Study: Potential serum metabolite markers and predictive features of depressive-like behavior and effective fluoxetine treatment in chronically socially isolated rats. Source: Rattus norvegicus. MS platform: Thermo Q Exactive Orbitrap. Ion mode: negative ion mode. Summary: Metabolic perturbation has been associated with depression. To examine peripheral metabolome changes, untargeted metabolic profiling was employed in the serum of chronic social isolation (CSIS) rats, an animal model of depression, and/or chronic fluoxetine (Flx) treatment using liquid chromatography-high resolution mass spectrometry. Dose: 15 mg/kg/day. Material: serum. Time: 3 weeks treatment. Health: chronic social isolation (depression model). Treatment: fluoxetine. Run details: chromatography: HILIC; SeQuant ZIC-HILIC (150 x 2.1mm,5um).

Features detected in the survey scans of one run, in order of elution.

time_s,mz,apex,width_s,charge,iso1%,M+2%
238,114.0257,1.8e4,39,-,-,-
238,642.3863,1.7e4,16,-,-,-
238,223.0093,1.6e4,19,-,-,-
238,439.2256,1.5e4,13,-,-,-
238,107.0515,1.1e4,33,-,-,-
241,86.0002,2.6e5,33,-,-,-
241,246.0668,2.0e5,33,1,11,39
241,347.0844,2.0e5,13,-,-,-
241,233.0841,1.8e5,13,-,-,-
241,286.1408,1.3e5,16,-,-,-
241,89.0031,6.5e4,23,-,-,-
241,157.0151,5.5e4,16,-,-,-
241,321.1013,5.3e4,13,-,-,-
241,358.0778,4.9e4,16,-,-,-
241,263.0941,4.9e4,10,-,-,-
241,408.1512,4.9e4,23,-,-,-
241,162.9410,4.9e4,26,-,-,-
241,295.0822,4.8e4,16,-,-,-
241,372.1777,3.9e4,20,-,-,-
241,61.9755,3.8e4,16,-,-,-
241,240.9024,3.8e4,20,-,-,-
241,137.0368,3.6e4,13,-,-,-
241,89.0169,3.5e4,36,-,-,-
241,232.0877,3.4e4,10,-,-,-
241,349.1363,3.3e4,13,-,-,-
241,261.0785,3.0e4,56,-,-,-
241,275.0579,2.6e4,36,-,-,-
241,255.9925,2.5e4,23,-,-,-
241,419.2568,2.5e4,26,-,-,-
241,637.3966,2.5e4,13,-,-,-
241,291.0895,2.4e4,19,-,-,-
241,231.9438,2.0e4,16,-,-,-
241,305.0684,1.9e4,26,-,-,-
241,244.0510,1.7e4,33,-,-,-
241,114.0210,1.7e4,26,-,-,-
241,306.0880,1.4e4,13,-,-,-
241,160.9365,1.3e4,16,-,-,-
244,241.8993,2.8e5,16,-,-,-
244,243.8993,1.3e5,20,-,-,-
244,62.9853,1.2e5,19,-,-,-
244,242.0343,7.3e4,16,-,-,-
244,277.0560,5.1e4,13,-,-,-
244,245.8948,4.9e4,20,-,-,-
244,260.0023,4.7e4,16,-,-,-
244,89.0159,4.4e4,33,-,-,-
244,103.9213,4.2e4,20,-,-,-
244,195.9067,3.7e4,20,-,-,-
244,186.9066,2.5e4,13,-,-,-
244,239.9041,2.2e4,13,-,-,-
244,370.0811,1.6e4,13,-,-,-
244,239.0522,1.5e4,13,-,-,-
244,415.2256,1.3e4,23,-,-,-
244,112.0175,1.1e4,26,-,-,-
248,161.9147,7.5e4,20,-,-,-
248,225.0444,4.5e4,19,-,-,-
248,250.0757,3.8e4,19,-,-,-
248,181.9961,3.7e4,16,-,-,-
248,180.0131,1.7e4,16,-,-,-
248,366.0677,1.6e4,13,-,-,-
248,343.9693,1.6e4,19,-,-,-
248,307.0664,1.3e4,16,-,-,-
251,346.0779,2.3e5,16,-,-,-
251,241.9768,1.9e5,13,-,-,-
251,220.0467,1.3e5,36,1,10,-
251,306.1016,9.6e4,36,1,14,-
251,61.9903,9.6e4,16,-,-,-
251,583.2671,9.3e4,26,1,23,-
251,255.0181,8.0e4,13,-,-,-
251,132.0467,6.8e4,13,-,-,-
251,693.3467,6.2e4,16,-,-,-
251,222.9923,5.2e4,13,-,-,-
251,375.0867,4.6e4,20,-,-,-
251,225.0079,4.2e4,16,-,-,-
251,226.0218,3.0e4,10,-,-,-
251,435.0745,2.5e4,13,-,-,-
251,333.0285,2.0e4,19,-,-,-
251,172.0625,1.8e4,23,-,-,-
251,182.9976,1.7e4,16,-,-,-
251,130.0238,1.3e4,33,-,-,-
251,177.0414,1.0e4,42,-,-,-
251,283.0419,8.9e3,23,-,-,-
254,116.9085,1.5e5,13,-,-,-
254,179.0358,1.3e5,26,1,7,-
254,135.0465,1.2e5,23,1,9,-
254,245.0475,6.9e4,36,-,-,-
254,273.0422,3.7e4,36,-,-,-
254,391.2255,2.6e4,23,-,-,-
254,758.2895,2.6e4,13,-,-,-
254,215.0681,1.6e4,13,-,-,-
254,232.0082,1.6e4,33,-,-,-
254,235.0825,1.6e4,16,-,-,-
254,89.0415,1.4e4,42,-,-,-
254,290.1067,1.3e4,16,-,-,-
254,251.0038,1.1e4,19,-,-,-
254,319.1399,9.3e3,20,-,-,-
257,185.0230,1.6e5,16,-,-,-
257,151.0081,4.1e4,13,-,-,-
257,609.3647,3.4e4,16,1,56,-
257,322.1327,3.2e4,13,-,-,-
257,173.9874,3.1e4,16,-,-,-
